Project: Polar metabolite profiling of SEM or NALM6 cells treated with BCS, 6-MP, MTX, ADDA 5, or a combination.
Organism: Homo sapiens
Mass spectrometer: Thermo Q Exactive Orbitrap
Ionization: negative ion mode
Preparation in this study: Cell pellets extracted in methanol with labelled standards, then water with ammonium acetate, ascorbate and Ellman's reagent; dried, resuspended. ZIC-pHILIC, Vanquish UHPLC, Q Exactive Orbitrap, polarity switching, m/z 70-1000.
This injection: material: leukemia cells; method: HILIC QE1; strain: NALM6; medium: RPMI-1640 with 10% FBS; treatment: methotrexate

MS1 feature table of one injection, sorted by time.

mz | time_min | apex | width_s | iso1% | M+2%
608.975 | 5.52 | 3.7e5 | 8 | 57 | -
199.010 | 5.52 | 3.6e5 | 11 | - | -
302.985 | 5.52 | 3.6e5 | 5 | - | -
136.033 | 5.52 | 3.4e5 | 19 | - | -
212.974 | 5.55 | 3.7e5 | 24 | - | -
276.988 | 5.58 | 2.0e6 | 5 | - | -
229.977 | 5.58 | 2.0e6 | 5 | 10 | -
537.010 | 5.61 | 4.6e6 | 4 | 21 | -
165.041 | 5.61 | 2.9e6 | 19 | - | -
586.993 | 5.61 | 2.6e6 | 4 | - | -
124.988 | 5.61 | 2.1e6 | 18 | - | -
390.038 | 5.61 | 2.1e6 | 4 | - | -
382.966 | 5.61 | 2.0e6 | 4 | - | -
170.010 | 5.61 | 1.6e6 | 64 | - | -
216.015 | 5.61 | 1.5e6 | 32 | - | -
142.015 | 5.61 | 1.4e6 | 27 | - | -
260.993 | 5.61 | 1.4e6 | 5 | - | -
307.003 | 5.61 | 1.1e6 | 5 | - | -
394.987 | 5.61 | 1.1e6 | 14 | - | -
116.983 | 5.61 | 8.9e5 | 18 | - | -
373.023 | 5.61 | 8.5e5 | 4 | 19 | -
384.976 | 5.61 | 7.4e5 | 4 | - | -
408.048 | 5.61 | 5.7e5 | 4 | - | -
118.015 | 5.61 | 5.1e5 | 16 | - | -
146.018 | 5.61 | 5.1e5 | 35 | - | -
289.038 | 5.61 | 5.1e5 | 6 | 5 | -
593.979 | 5.61 | 4.8e5 | 5 | - | -
210.983 | 5.61 | 4.7e5 | 27 | - | -
271.035 | 5.61 | 3.7e5 | 19 | - | -
153.007 | 5.63 | 3.5e5 | 18 | - | -
154.999 | 5.66 | 4.7e6 | 32 | 9 | -
172.025 | 5.66 | 2.3e6 | 26 | 9 | -
110.025 | 5.66 | 1.7e6 | 101 | - | -
106.041 | 5.66 | 8.7e5 | 16 | - | -
228.993 | 5.66 | 8.3e5 | 8 | - | -
321.047 | 5.66 | 5.5e5 | 6 | - | -
275.980 | 5.66 | 5.4e5 | 5 | - | -
129.024 | 5.66 | 4.2e5 | 16 | - | -
112.004 | 5.66 | 4.2e5 | 39 | - | -
577.003 | 5.66 | 3.5e5 | 5 | - | -
726.995 | 5.69 | 3.8e6 | 29 | 33 | -
217.021 | 5.69 | 2.3e6 | 5 | - | -
127.004 | 5.69 | 2.2e6 | 35 | - | -
276.988 | 5.69 | 2.1e6 | 3 | - | -
316.040 | 5.69 | 1.3e6 | 8 | 20 | -
260.993 | 5.69 | 1.3e6 | 4 | - | -
246.023 | 5.69 | 9.4e5 | 3 | 13 | -
373.022 | 5.69 | 8.7e5 | 5 | - | -
261.010 | 5.69 | 7.2e5 | 3 | - | -
217.977 | 5.69 | 4.3e5 | 10 | - | -
390.049 | 5.69 | 3.6e5 | 5 | - | -
155.018 | 5.69 | 3.5e5 | 30 | - | -
428.932 | 5.69 | 3.1e5 | 10 | - | -
101.025 | 5.71 | 3.0e6 | 42 | - | -
113.991 | 5.71 | 6.5e5 | 21 | - | -
272.003 | 5.74 | 3.9e6 | 5 | 13 | -
122.086 | 5.77 | 1.8e6 | 10 | - | -
153.991 | 5.77 | 3.5e5 | 10 | - | -
272.003 | 5.79 | 2.0e6 | 3 | - | -
330.047 | 5.81 | 1.7e6 | 5 | - | -
599.021 | 5.81 | 5.1e5 | 5 | - | -
320.063 | 5.81 | 4.4e5 | 5 | - | -
346.042 | 5.81 | 3.9e5 | 3 | - | -
425.004 | 5.81 | 3.9e5 | 6 | - | -
276.073 | 5.82 | 4.4e5 | 19 | 14 | -
349.014 | 5.82 | 3.6e5 | 11 | - | -
641.945 | 5.84 | 1.2e6 | 3 | - | -
122.086 | 5.87 | 2.4e6 | 13 | - | -
116.072 | 5.87 | 1.7e6 | 21 | - | -
276.988 | 5.87 | 1.5e6 | 5 | - | -
246.024 | 5.87 | 6.2e5 | 4 | 11 | -
330.047 | 5.87 | 5.8e5 | 3 | - | -
261.010 | 5.87 | 4.8e5 | 4 | - | -
295.885 | 5.87 | 3.3e5 | 5 | - | -
245.972 | 5.92 | 4.8e6 | 3 | 8 | 4
426.955 | 5.92 | 1.3e6 | 3 | - | -
261.967 | 5.92 | 1.2e6 | 3 | - | -
625.950 | 5.92 | 1.1e6 | 3 | 26 | -
410.961 | 5.92 | 1.1e6 | 3 | 16 | -
593.960 | 5.92 | 1.1e6 | 5 | - | -
277.944 | 5.92 | 9.2e5 | 3 | - | -
277.961 | 5.92 | 5.1e5 | 3 | - | -
226.997 | 5.93 | 2.4e6 | 11 | 10 | 30
141.017 | 5.93 | 1.5e6 | 22 | - | -
120.070 | 5.95 | 1.1e6 | 24 | - | -
75.009 | 5.98 | 3.1e6 | 10 | - | -
319.031 | 5.98 | 4.5e5 | 10 | - | -
355.053 | 6.00 | 4.7e6 | 5 | 12 | -
337.042 | 6.00 | 3.3e6 | 9 | 13 | -
363.038 | 6.00 | 9.7e5 | 11 | 13 | -
335.043 | 6.00 | 3.4e5 | 6 | - | -
163.025 | 6.01 | 4.7e6 | 14 | 7 | -
382.966 | 6.01 | 2.0e6 | 24 | - | -
291.036 | 6.01 | 1.3e6 | 15 | - | -
365.036 | 6.03 | 1.4e6 | 8 | 14 | -
465.070 | 6.03 | 4.4e5 | 5 | - | -
178.072 | 6.03 | 7.1e5 | 14 | - | -
117.019 | 6.06 | 2.6e6 | 27 | - | -
159.011 | 6.06 | 1.9e6 | 10 | - | -
207.051 | 6.06 | 1.9e6 | 72 | - | -
